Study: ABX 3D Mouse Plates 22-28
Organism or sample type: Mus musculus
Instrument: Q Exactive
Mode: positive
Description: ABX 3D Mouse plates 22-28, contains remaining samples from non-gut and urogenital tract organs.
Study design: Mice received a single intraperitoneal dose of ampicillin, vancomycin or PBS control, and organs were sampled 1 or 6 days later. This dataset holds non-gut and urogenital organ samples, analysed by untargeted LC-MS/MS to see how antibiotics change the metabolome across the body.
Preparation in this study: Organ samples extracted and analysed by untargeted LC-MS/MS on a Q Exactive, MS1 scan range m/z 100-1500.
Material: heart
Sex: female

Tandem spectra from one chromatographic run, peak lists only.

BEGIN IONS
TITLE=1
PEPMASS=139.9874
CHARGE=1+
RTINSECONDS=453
116.9717 999
57.9352 176
74.0966 95
98.9612 93
139.9876 53
72.9373 41
END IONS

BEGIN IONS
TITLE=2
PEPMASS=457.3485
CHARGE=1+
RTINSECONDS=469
457.3490 999
184.0727 239
86.0962 158
388.9350 52
END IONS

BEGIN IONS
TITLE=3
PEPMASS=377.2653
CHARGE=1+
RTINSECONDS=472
336.1684 999
335.1660 517
337.1667 396
377.2649 263
334.1539 185
189.0053 90
185.0103 52
170.9950 50
333.1498 48
200.0283 46
233.1047 45
252.0099 45
164.1731 44
155.9891 39
END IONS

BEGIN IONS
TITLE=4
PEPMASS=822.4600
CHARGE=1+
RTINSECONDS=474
184.0730 999
327.2266 310
86.0963 268
88.9974 86
430.1743 54
124.9995 53
146.9817 46
185.0767 44
END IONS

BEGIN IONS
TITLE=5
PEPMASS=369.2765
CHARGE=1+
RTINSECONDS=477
99.0804 999
END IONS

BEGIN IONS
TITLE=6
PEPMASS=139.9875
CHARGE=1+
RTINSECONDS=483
116.9717 999
57.9352 179
74.0966 107
98.9612 100
139.9876 53
END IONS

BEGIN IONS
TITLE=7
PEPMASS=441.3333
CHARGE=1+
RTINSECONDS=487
441.3318 999
184.0730 290
71.0856 51
79.8804 50
102.0449 48
72.0490 47
END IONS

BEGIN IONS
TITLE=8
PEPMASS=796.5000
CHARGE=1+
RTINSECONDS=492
184.0730 999
264.2681 345
86.0964 308
252.2684 32
613.4563 31
95.0853 30
END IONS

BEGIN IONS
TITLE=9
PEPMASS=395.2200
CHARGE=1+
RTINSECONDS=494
331.1769 999
189.0051 686
174.9898 659
173.0104 645
349.1879 445
313.1661 440
177.0053 360
158.9947 359
116.9717 345
170.9946 263
116.9842 254
145.0154 220
185.0097 219
203.0204 215
END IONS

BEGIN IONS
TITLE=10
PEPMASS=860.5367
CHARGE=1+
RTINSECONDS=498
184.0730 999
86.0963 374
146.9815 136
124.9993 40
185.0757 30
END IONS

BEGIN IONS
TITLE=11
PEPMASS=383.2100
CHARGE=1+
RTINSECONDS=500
191.0005 999
187.0056 565
176.9855 544
205.0170 520
341.1785 481
201.0212 372
342.1823 277
172.9905 121
188.0090 117
339.1619 115
192.0034 112
219.0320 102
197.0627 99
132.9957 96
END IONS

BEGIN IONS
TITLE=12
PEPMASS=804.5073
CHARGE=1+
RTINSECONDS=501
184.0731 999
86.0964 266
146.9813 157
67.0544 30
END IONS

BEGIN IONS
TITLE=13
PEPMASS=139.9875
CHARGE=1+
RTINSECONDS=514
116.9716 999
57.9351 180
74.0965 106
98.9611 87
139.9875 45
END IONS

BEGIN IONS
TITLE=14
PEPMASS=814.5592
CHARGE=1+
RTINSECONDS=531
184.0730 999
86.0964 131
264.2680 125
164.0077 36
691.8481 36
END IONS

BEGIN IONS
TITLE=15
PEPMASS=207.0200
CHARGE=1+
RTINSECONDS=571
115.9639 999
133.9743 343
184.0013 127
165.1133 110
165.9904 71
156.9900 32
END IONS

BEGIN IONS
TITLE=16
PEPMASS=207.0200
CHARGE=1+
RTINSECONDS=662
115.9640 999
133.9744 225
184.0019 107
116.9714 53
END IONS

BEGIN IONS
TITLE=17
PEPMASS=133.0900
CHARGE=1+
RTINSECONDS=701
64.9275 999
123.9641 835
89.0596 729
89.0018 370
62.9294 81
105.9537 77
59.9305 65
98.0065 62
END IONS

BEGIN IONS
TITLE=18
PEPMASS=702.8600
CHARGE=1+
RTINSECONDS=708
226.9511 999
158.9638 582
90.9764 489
362.9259 117
294.9373 52
END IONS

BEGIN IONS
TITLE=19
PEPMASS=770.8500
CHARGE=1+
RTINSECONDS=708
226.9512 999
158.9638 587
90.9765 512
362.9266 158
END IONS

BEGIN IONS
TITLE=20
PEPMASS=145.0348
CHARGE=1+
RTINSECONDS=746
121.9659 999
122.0190 906
62.9294 171
103.9555 136
84.9597 87
118.9673 79
126.9551 67
90.9475 59
55.9347 51
97.0073 44
END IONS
